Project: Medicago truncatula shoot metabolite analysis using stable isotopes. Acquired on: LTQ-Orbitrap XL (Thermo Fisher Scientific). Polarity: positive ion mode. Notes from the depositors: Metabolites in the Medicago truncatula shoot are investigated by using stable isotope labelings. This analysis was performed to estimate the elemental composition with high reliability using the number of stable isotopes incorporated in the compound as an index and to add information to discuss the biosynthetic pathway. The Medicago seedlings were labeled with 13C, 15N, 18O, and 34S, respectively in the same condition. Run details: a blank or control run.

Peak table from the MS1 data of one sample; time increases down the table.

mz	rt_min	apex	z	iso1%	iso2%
525.268	56.82	1.5e4	-	-	-
351.178	56.82	1.1e4	-	-	-
459.236	56.82	1.1e4	-	-	-
574.293	56.82	1.0e4	-	-	-
575.268	56.82	9.6e3	-	-	-
408.309	56.85	1.8e4	-	-	-
677.497	56.85	1.7e4	-	-	-
244.191	56.85	1.4e4	-	-	-
337.163	56.85	1.4e4	-	-	-
599.269	56.85	1.3e4	-	-	-
500.256	56.85	1.3e4	-	-	-
759.379	56.85	1.1e4	-	-	-
617.279	56.85	1.0e4	-	-	-
799.538	56.85	1.0e4	-	-	-
621.310	56.85	1.0e4	-	-	-
